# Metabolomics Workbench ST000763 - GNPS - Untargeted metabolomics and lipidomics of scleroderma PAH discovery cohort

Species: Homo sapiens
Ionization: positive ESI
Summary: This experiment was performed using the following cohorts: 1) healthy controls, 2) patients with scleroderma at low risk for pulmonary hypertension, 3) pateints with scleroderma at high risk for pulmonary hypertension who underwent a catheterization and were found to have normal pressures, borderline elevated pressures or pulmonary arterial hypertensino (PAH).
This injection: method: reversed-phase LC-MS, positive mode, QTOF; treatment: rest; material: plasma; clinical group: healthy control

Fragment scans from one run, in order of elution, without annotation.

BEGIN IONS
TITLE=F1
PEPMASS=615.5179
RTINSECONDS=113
89.0609 14
133.0860 32
134.0896 7
177.1117 19
178.1153 7
221.1392 5
222.1421 3
327.2036 3
328.2034 3
371.2289 4
372.2310 4
415.2534 60
416.2581 100
598.4609 22
613.5322 3
END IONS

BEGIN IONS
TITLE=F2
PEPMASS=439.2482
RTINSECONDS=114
88.1144 1
101.0234 1
107.0861 4
111.0447 1
119.0840 3
129.0541 2
133.0637 4
133.0879 1
133.1006 2
135.0803 9
149.0988 2
157.0994 2
159.1167 4
161.1016 1
161.1321 3
171.1164 2
175.1148 2
177.1274 2
207.1031 7
217.1246 1
239.1443 2
240.1552 2
249.1472 1
263.1286 8
267.2854 2
267.2981 1
285.2996 2
305.1729 3
319.1938 78
337.2075 1
379.2170 8
379.2457 3
421.2899 2
422.3423 2
422.3647 1
439.2477 100
END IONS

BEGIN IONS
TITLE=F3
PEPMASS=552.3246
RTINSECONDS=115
88.1124 41
119.0840 2
120.0930 1
133.0660 1
183.0421 1
184.0719 9
221.0777 1
235.1434 2
237.1639 4
297.0961 1
331.1373 1
331.1540 1
336.1903 1
437.1898 3
465.2249 2
478.3239 1
478.3455 1
492.1400 1
492.1751 3
496.3372 19
496.3753 1
509.2670 3
535.2753 2
535.3092 5
535.3840 1
535.4099 2
550.5532 2
552.3227 100
END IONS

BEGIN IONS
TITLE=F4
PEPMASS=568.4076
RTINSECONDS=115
104.1078 2
184.0733 10
492.3439 6
510.3550 100
568.4077 15
END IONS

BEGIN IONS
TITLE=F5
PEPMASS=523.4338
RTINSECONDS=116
59.0627 15
86.0981 4
104.1067 26
125.0017 5
166.0587 5
184.0742 100
185.0777 31
339.2794 7
340.2946 8
359.1826 8
446.2781 9
450.1548 5
466.1819 5
467.1982 10
469.3995 8
487.4256 6
505.3499 62
505.4185 43
521.6749 7
523.4324 87
END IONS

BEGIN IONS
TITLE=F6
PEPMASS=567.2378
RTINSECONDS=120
59.0640 13
102.1284 1
104.1103 1
184.0739 1
231.2138 1
319.1950 1
377.3340 1
403.2847 1
407.3159 1
410.1073 1
447.2802 1
465.1745 1
466.1933 1
474.2639 1
506.3019 1
507.2694 2
507.3455 1
509.1769 1
509.3781 5
525.2222 1
526.2374 13
526.2789 1
531.4159 1
531.4332 1
532.4405 1
532.4645 2
548.3068 1
549.4604 5
550.4491 3
567.2401 100
END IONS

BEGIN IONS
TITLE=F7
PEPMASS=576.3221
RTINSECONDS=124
88.1139 47
119.0863 15
133.0654 3
235.1484 1
243.1029 1
263.1280 6
279.1266 1
307.1177 2
397.2005 6
411.1829 3
433.1550 1
531.2748 38
574.4919 1
576.3238 100
END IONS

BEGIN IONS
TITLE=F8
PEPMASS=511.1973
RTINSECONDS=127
104.1098 1
184.0745 3
185.0770 1
455.1370 46
493.3465 1
511.1995 100
END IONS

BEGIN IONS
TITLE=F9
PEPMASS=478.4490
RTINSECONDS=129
60.0860 2
88.1135 27
100.1094 8
101.1172 4
102.1280 66
297.2082 3
298.2027 13
355.0679 2
358.2291 5
377.1855 5
377.2008 17
377.2464 2
425.3318 3
425.3406 6
437.1816 3
443.3057 5
443.3488 7
460.1758 3
460.1955 1
461.1892 1
461.3771 4
478.4449 100
END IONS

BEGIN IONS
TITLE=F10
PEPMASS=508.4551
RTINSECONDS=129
88.1141 9
104.1080 5
147.0200 5
148.0251 2
177.0188 1
184.0729 3
225.0621 1
242.0554 1
247.0067 2
321.0281 10
322.0334 12
323.0355 13
337.1810 1
377.0925 8
378.0933 26
379.0963 51
433.1480 1
434.1562 10
435.1583 33
447.2282 2
490.2104 2
491.2212 100
508.4516 16
END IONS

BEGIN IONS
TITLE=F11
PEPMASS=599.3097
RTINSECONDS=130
69.0469 8
100.1162 1
111.0919 5
119.0875 12
133.0642 3
135.0872 1
219.1745 3
235.1554 2
263.1307 5
277.1077 1
307.1173 1
397.1987 4
405.2245 1
411.1853 3
455.1252 2
470.2255 2
511.1927 2
531.2706 67
538.2786 2
539.2816 5
539.3151 2
539.3466 2
546.3533 1
581.4526 5
581.4939 2
582.2227 2
582.2535 6
582.3712 1
582.4767 1
599.3098 100
END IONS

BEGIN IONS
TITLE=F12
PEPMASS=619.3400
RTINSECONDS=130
88.1139 100
89.1171 18
531.2737 3
532.2784 6
559.3538 2
559.4306 2
617.3899 2
END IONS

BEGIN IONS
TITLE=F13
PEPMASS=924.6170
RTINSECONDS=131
133.0853 1
195.1226 27
377.3266 59
394.3525 100
531.2673 4
546.3403 1
548.2968 2
553.2534 1
554.2570 1
864.6017 1
924.6200 25
END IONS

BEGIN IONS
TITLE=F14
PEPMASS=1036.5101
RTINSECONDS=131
119.0865 3
133.0643 1
263.1264 1
307.1183 1
397.2004 4
411.1790 3
506.3655 2
531.2729 100
546.3526 2
547.3461 1
548.2953 43
1036.5077 47
END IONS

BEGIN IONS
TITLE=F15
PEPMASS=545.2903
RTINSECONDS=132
59.0633 6
146.9780 3
184.0735 3
485.2583 5
485.2830 10
486.2691 19
486.2919 4
487.2326 4
527.3304 3
527.4185 14
528.3216 3
528.3420 5
528.3701 3
545.2953 100
END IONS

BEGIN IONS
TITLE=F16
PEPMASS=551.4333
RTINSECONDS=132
119.0850 9
120.0894 6
121.0933 1
133.0659 2
134.0683 1
135.0788 2
184.0719 2
235.1492 1
237.1656 3
238.1639 3
265.1345 1
266.1397 1
295.1949 100
309.1330 3
310.1294 2
313.2067 3
400.2180 2
414.1948 2
491.2907 2
493.3539 1
510.2240 1
533.2245 3
533.2789 2
533.3963 1
533.4452 2
534.2849 63
551.4332 100
END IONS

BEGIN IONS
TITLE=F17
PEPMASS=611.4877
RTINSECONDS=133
184.0742 5
279.2329 2
295.1956 95
295.2372 1
313.2039 3
355.2179 4
506.3637 2
524.3710 17
548.4640 1
551.4351 100
553.2598 5
558.4631 3
569.4572 1
576.4738 5
594.4781 5
END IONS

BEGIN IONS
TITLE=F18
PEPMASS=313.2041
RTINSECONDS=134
91.0555 28
121.0315 1
149.0232 38
205.0843 12
209.0758 1
212.1317 2
239.0715 4
253.0724 1
295.1939 100
296.1795 2
313.2087 10
END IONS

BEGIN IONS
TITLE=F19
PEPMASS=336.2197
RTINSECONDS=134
88.1138 2
102.0929 1
133.0914 1
149.0246 2
151.0991 3
185.1611 1
235.1063 2
235.1571 1
253.0914 1
253.1622 2
268.2648 31
294.1861 4
295.1962 100
319.1244 1
319.2862 4
END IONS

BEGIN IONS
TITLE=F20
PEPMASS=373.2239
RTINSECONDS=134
59.0634 4
69.0715 3
88.1129 3
137.1340 3
155.1400 3
194.1925 3
246.2296 4
263.2401 14
264.2443 10
292.3121 3
295.1946 100
296.1930 3
313.2124 15
314.1905 3
315.1599 21
320.3042 7
329.2023 1
332.2791 13
338.2950 9
338.3156 28
355.2214 22
355.2620 29
356.1147 14
356.2749 12
356.3149 2
356.3409 6
373.2266 10
END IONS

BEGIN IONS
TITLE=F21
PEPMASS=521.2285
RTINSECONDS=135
133.0670 10
143.0782 1
149.0946 1
156.0934 2
169.1027 2
171.1182 3
184.0707 4
184.0826 2
199.1140 3
239.1564 1
265.2134 2
349.1798 4
349.1978 1
379.2805 1
391.2791 3
391.3539 1
405.3850 1
407.3099 2
434.1591 1
448.1761 1
457.4059 2
461.2190 2
461.2271 1
465.1794 3
467.3741 3
468.4022 1
485.3970 3
503.3385 1
503.4045 8
504.2646 2
521.2308 100
END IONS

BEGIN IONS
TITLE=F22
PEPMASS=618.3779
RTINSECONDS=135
88.1136 68
339.2549 4
340.2503 3
531.2672 3
558.4464 11
618.3746 100
END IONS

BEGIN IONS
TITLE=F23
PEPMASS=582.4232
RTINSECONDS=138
104.1075 2
184.0732 10
506.3591 8
524.3702 100
582.4246 15
END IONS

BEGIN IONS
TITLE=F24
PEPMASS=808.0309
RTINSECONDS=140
104.1090 1
487.2778 19
546.3525 100
547.3513 1
808.0316 32
END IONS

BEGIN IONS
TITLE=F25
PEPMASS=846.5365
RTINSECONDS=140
104.1082 11
184.0759 5
436.3498 4
487.2655 9
487.2819 18
524.3633 36
530.3809 9
531.2589 17
546.3539 100
547.3397 11
547.3597 19
548.3677 7
742.3200 5
816.0107 25
816.5305 52
828.5076 12
846.5362 98
END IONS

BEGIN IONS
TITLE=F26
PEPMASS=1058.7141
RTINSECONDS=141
487.2727 1
524.3712 7
525.3741 2
526.3777 2
546.3513 13
627.4771 1
797.0082 1
1047.7311 22
1047.7852 1
1055.3436 1
1058.7157 100
END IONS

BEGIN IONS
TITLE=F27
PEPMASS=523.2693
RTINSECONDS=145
59.0639 10
88.1130 5
89.0618 1
184.0763 6
223.1584 1
235.1471 3
237.1711 1
251.2049 1
279.2309 1
287.2738 1
321.2084 2
327.2036 3
331.1424 1
345.2841 3
373.3105 1
379.0895 1
401.9441 2
403.2122 57
436.1670 1
451.3685 1
459.2045 1
459.4181 3
463.1487 1
463.2125 2
463.2218 4
463.2336 3
463.2668 2
469.3963 1
469.4206 2
481.2420 1
487.4204 5
505.3541 1
505.4251 28
506.3431 1
506.3812 1
523.2689 100
END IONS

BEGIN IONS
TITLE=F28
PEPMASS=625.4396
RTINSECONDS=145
59.0641 2
104.1099 2
184.0741 2
343.2008 2
459.2185 1
506.3527 1
524.3710 18
525.3802 1
526.3787 1
563.3290 1
584.2546 1
625.4437 100
END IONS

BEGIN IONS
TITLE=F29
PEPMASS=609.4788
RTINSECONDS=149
59.0643 1
184.0748 3
279.2255 1
327.2261 100
437.3846 2
459.2132 1
474.2822 1
489.3200 5
505.2601 2
518.2748 2
527.2825 2
538.4131 1
546.4695 2
547.3593 1
549.1937 1
549.3480 2
549.4235 2
551.3854 11
556.4503 4
574.4427 6
574.4925 1
579.2925 2
591.4567 5
592.3339 4
592.3622 3
592.4643 7
609.4747 60
END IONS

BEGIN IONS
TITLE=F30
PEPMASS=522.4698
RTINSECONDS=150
88.1126 37
104.1075 1
132.1385 1
147.0192 1
148.0233 1
184.0762 3
321.0201 1
322.0362 3
377.0813 1
378.0878 3
379.0780 1
379.0941 3
392.3521 1
435.1548 2
449.1172 3
468.3832 1
487.3322 1
487.4101 2
504.3394 4
504.4034 6
505.2381 8
505.4109 3
522.4711 100
END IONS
